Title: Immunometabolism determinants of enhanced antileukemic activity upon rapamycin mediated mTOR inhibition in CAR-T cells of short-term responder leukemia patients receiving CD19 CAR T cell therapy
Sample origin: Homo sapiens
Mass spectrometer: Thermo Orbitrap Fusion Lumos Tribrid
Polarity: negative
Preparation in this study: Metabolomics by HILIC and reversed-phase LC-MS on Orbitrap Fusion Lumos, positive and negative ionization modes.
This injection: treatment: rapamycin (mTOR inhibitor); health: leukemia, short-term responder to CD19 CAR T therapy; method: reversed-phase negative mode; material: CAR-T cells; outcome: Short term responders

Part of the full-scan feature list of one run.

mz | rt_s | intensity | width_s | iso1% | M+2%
253.908 | 121 | 7.5e4 | 6 | - | -
180.067 | 122 | 6.0e5 | 5 | 10 | -
248.054 | 122 | 2.5e5 | 5 | 13 | -
238.025 | 122 | 1.1e5 | 4 | - | -
128.042 | 122 | 7.9e4 | 4 | - | -
324.989 | 122 | 7.4e4 | 5 | - | -
117.929 | 123 | 7.1e5 | 65 | - | -
115.004 | 123 | 8.8e4 | 6 | - | -
118.927 | 124 | 2.0e5 | 23 | - | -
267.848 | 124 | 1.3e5 | 9 | - | -
231.932 | 124 | 1.2e5 | 27 | - | -
213.873 | 124 | 8.3e4 | 8 | - | -
315.864 | 124 | 7.2e4 | 10 | - | -
633.127 | 125 | 5.7e5 | 6 | 26 | 11
197.902 | 125 | 2.9e5 | 10 | - | -
164.957 | 125 | 2.3e5 | 26 | - | -
265.851 | 125 | 1.8e5 | 9 | - | -
192.929 | 125 | 1.5e5 | 25 | - | -
655.109 | 125 | 1.4e5 | 7 | 29 | -
219.863 | 125 | 1.3e5 | 8 | - | -
179.842 | 125 | 1.2e5 | 34 | - | -
146.923 | 125 | 1.2e5 | 24 | - | -
231.863 | 125 | 1.1e5 | 10 | - | -
164.927 | 125 | 9.5e4 | 10 | - | -
177.845 | 125 | 9.2e4 | 38 | - | -
136.895 | 125 | 8.2e4 | 22 | - | -
658.987 | 125 | 8.1e4 | 15 | - | -
309.857 | 125 | 7.3e4 | 9 | - | -
410.813 | 125 | 7.2e4 | 7 | - | -
145.931 | 125 | 7.1e5 | 19 | 3 | -
160.842 | 125 | 4.6e5 | 15 | - | -
352.854 | 125 | 3.5e5 | 9 | 8 | -
241.892 | 125 | 3.4e5 | 22 | - | -
157.863 | 125 | 3.0e5 | 9 | - | -
607.078 | 125 | 2.6e5 | 20 | - | -
127.870 | 125 | 2.6e5 | 9 | - | -
233.931 | 125 | 2.2e5 | 19 | - | -
664.057 | 125 | 2.2e5 | 6 | 43 | 12
188.908 | 125 | 1.6e5 | 12 | - | -
163.897 | 125 | 1.6e5 | 8 | - | -
173.926 | 125 | 1.4e5 | 9 | - | -
164.836 | 125 | 1.4e5 | 14 | - | -
229.874 | 125 | 1.4e5 | 9 | - | -
158.979 | 125 | 1.3e5 | 22 | - | -
129.936 | 125 | 1.2e5 | 9 | - | -
420.842 | 125 | 1.2e5 | 9 | - | -
170.871 | 125 | 1.1e5 | 9 | - | -
307.856 | 125 | 1.0e5 | 10 | - | -
711.071 | 125 | 9.4e4 | 5 | 34 | -
137.899 | 125 | 8.9e4 | 10 | - | -
189.870 | 125 | 8.0e4 | 8 | - | -
204.902 | 125 | 7.4e4 | 10 | - | -
172.868 | 125 | 7.3e4 | 9 | - | -
209.834 | 126 | 5.7e5 | 8 | - | -
190.929 | 126 | 5.2e5 | 20 | - | -
125.873 | 126 | 4.3e5 | 9 | - | -
174.956 | 126 | 3.7e5 | 20 | - | -
146.939 | 126 | 3.2e5 | 20 | - | -
261.851 | 126 | 2.7e5 | 17 | 14 | -
219.846 | 126 | 2.7e5 | 11 | - | -
239.903 | 126 | 2.1e5 | 10 | - | -
159.860 | 126 | 1.8e5 | 10 | - | -
180.900 | 126 | 1.8e5 | 10 | - | -
221.843 | 126 | 1.7e5 | 11 | - | -
163.847 | 126 | 1.5e5 | 8 | - | -
342.825 | 126 | 1.2e5 | 9 | - | -
199.899 | 126 | 1.1e5 | 10 | - | -
203.844 | 126 | 1.1e5 | 7 | - | -
136.910 | 126 | 1.1e5 | 18 | - | -
275.880 | 126 | 1.0e5 | 9 | - | -
197.940 | 126 | 1.0e5 | 13 | - | -
587.030 | 126 | 1.0e5 | 24 | - | -
101.941 | 126 | 8.8e4 | 10 | - | -
251.822 | 126 | 8.4e4 | 10 | - | -
257.914 | 126 | 8.2e4 | 9 | - | -
132.868 | 126 | 7.8e4 | 14 | - | -
172.937 | 126 | 7.5e4 | 12 | - | -
184.916 | 126 | 7.2e4 | 10 | - | -
135.902 | 127 | 2.7e5 | 15 | - | -
161.850 | 127 | 1.6e5 | 9 | - | -
285.909 | 127 | 1.3e5 | 10 | - | -
170.942 | 127 | 1.2e5 | 10 | - | -
119.908 | 127 | 1.3e5 | 8 | - | -
196.941 | 127 | 1.0e5 | 18 | - | -
187.874 | 127 | 9.8e4 | 8 | - | -
200.933 | 127 | 7.7e4 | 12 | - | -
255.822 | 129 | 7.2e5 | 13 | - | -
257.819 | 129 | 6.7e5 | 13 | - | -
259.816 | 129 | 2.4e5 | 13 | - | -
211.014 | 130 | 3.1e5 | 5 | - | -
200.985 | 130 | 1.5e5 | 12 | - | -
382.895 | 130 | 1.4e5 | 5 | - | -
255.938 | 130 | 5.9e5 | 10 | 6 | 32
305.921 | 130 | 1.4e5 | 10 | - | -
333.955 | 130 | 1.0e5 | 5 | - | -
189.032 | 131 | 7.4e5 | 9 | 6 | -
179.003 | 131 | 5.9e5 | 10 | 5 | 32
121.038 | 131 | 2.3e5 | 5 | - | -
271.933 | 131 | 2.1e5 | 9 | - | -
193.816 | 131 | 2.0e5 | 25 | - | -
222.970 | 131 | 1.3e5 | 10 | - | -
363.995 | 131 | 2.0e5 | 8 | - | -
218.948 | 131 | 1.8e5 | 9 | - | -
339.079 | 131 | 1.4e5 | 8 | - | -
263.972 | 131 | 1.3e5 | 9 | - | -
176.979 | 131 | 1.1e5 | 9 | - | -
212.937 | 131 | 9.9e4 | 8 | - | -
307.910 | 131 | 9.0e4 | 8 | - | -
391.990 | 131 | 8.9e4 | 9 | - | -
327.869 | 131 | 7.9e4 | 9 | - | -
241.003 | 132 | 6.3e5 | 8 | - | -
415.967 | 132 | 1.7e5 | 7 | - | -
143.026 | 132 | 1.3e5 | 9 | - | -
385.037 | 132 | 9.5e4 | 6 | - | -
412.936 | 132 | 8.6e4 | 8 | - | -
272.941 | 132 | 7.6e4 | 8 | - | -
260.962 | 133 | 6.0e5 | 8 | 10 | -
228.977 | 133 | 5.3e5 | 9 | - | -
102.028 | 133 | 4.6e5 | 4 | - | -
203.967 | 133 | 4.2e5 | 8 | - | -
353.967 | 133 | 4.1e5 | 7 | 11 | 31
210.940 | 133 | 4.1e5 | 8 | - | -
309.042 | 133 | 3.8e5 | 7 | 9 | -
327.006 | 133 | 3.4e5 | 6 | 11 | -
279.891 | 133 | 3.3e5 | 7 | - | -
291.892 | 133 | 3.1e5 | 8 | 15 | -
249.903 | 133 | 2.4e5 | 8 | - | -
281.052 | 133 | 1.9e5 | 5 | - | -
323.037 | 133 | 1.2e5 | 7 | - | -
479.987 | 133 | 1.1e5 | 5 | 29 | -
267.054 | 133 | 1.0e5 | 6 | - | -
516.976 | 133 | 8.1e4 | 6 | - | -
473.979 | 133 | 7.3e4 | 5 | - | -
212.941 | 133 | 7.2e4 | 8 | - | -
331.985 | 133 | 7.2e5 | 6 | 10 | 33
297.015 | 133 | 7.0e5 | 5 | 7 | 50
305.024 | 133 | 5.9e5 | 5 | 11 | 9
462.024 | 133 | 5.6e5 | 6 | 24 | 5
318.998 | 133 | 3.5e5 | 6 | 9 | 61
294.013 | 133 | 3.1e5 | 5 | - | -
409.112 | 133 | 3.0e5 | 5 | 19 | -
153.869 | 133 | 2.4e5 | 19 | - | -
281.043 | 133 | 2.0e5 | 6 | - | -
403.095 | 133 | 1.8e5 | 5 | - | -
303.026 | 133 | 1.5e5 | 7 | - | -
155.866 | 133 | 1.5e5 | 18 | - | -
615.005 | 133 | 1.4e5 | 4 | 43 | -
593.023 | 133 | 1.4e5 | 4 | 25 | -
301.012 | 133 | 1.3e5 | 5 | - | -
421.068 | 133 | 1.1e5 | 5 | - | -
471.979 | 133 | 1.1e5 | 5 | - | -
262.985 | 133 | 1.1e5 | 9 | - | -
280.880 | 133 | 1.1e5 | 6 | - | -
322.993 | 133 | 9.6e4 | 6 | - | -
506.948 | 133 | 8.3e4 | 5 | 51 | -
264.072 | 134 | 3.1e5 | 5 | - | -
219.021 | 134 | 3.0e5 | 7 | - | -
240.994 | 134 | 2.1e5 | 8 | - | -
295.002 | 134 | 2.1e5 | 5 | - | -
342.045 | 134 | 1.5e5 | 7 | 17 | -
243.914 | 134 | 1.5e5 | 9 | - | -
271.923 | 134 | 1.3e5 | 8 | - | -
386.986 | 134 | 9.4e4 | 8 | - | -
196.811 | 134 | 8.4e4 | 23 | - | -
282.877 | 134 | 8.2e4 | 6 | - | -
202.978 | 134 | 8.1e4 | 7 | - | -
471.039 | 134 | 7.4e4 | 6 | - | -
327.049 | 134 | 7.2e4 | 6 | - | -
201.802 | 134 | 4.5e5 | 25 | - | -
119.032 | 134 | 2.4e5 | 5 | - | -
198.808 | 134 | 9.9e4 | 25 | - | -
118.026 | 134 | 7.6e4 | 5 | - | -
298.012 | 134 | 7.4e4 | 6 | - | -
320.063 | 135 | 5.5e5 | 7 | 13 | -
121.049 | 135 | 5.3e5 | 3 | - | -
121.051 | 135 | 3.5e5 | 4 | - | -
302.052 | 135 | 2.8e5 | 7 | 14 | -
261.053 | 135 | 2.7e5 | 5 | 11 | -
121.052 | 135 | 2.2e5 | 2 | - | -
291.983 | 135 | 1.7e5 | 5 | - | -
121.055 | 135 | 1.2e5 | 5 | - | -
261.972 | 135 | 8.7e4 | 8 | - | -
237.972 | 136 | 1.9e5 | 9 | - | -
204.997 | 136 | 1.5e5 | 10 | - | -
121.054 | 136 | 1.0e5 | 7 | - | -
315.950 | 136 | 1.5e5 | 10 | - | -
277.861 | 136 | 1.2e5 | 5 | - | -
279.858 | 136 | 1.1e5 | 4 | - | -
261.942 | 137 | 8.7e4 | 5 | - | -
341.133 | 137 | 9.1e4 | 6 | - | -
342.825 | 140 | 1.0e5 | 21 | - | -
241.892 | 140 | 2.6e5 | 68 | - | -
154.928 | 140 | 1.1e5 | 41 | - | -
174.887 | 140 | 8.8e4 | 36 | - | -
261.851 | 141 | 2.1e5 | 67 | - | -
163.847 | 141 | 1.4e5 | 48 | - | -
203.844 | 141 | 1.0e5 | 48 | - | -
209.834 | 141 | 4.9e5 | 50 | - | -
219.846 | 141 | 2.6e5 | 78 | - | -
217.866 | 142 | 7.1e5 | 64 | 2 | 16
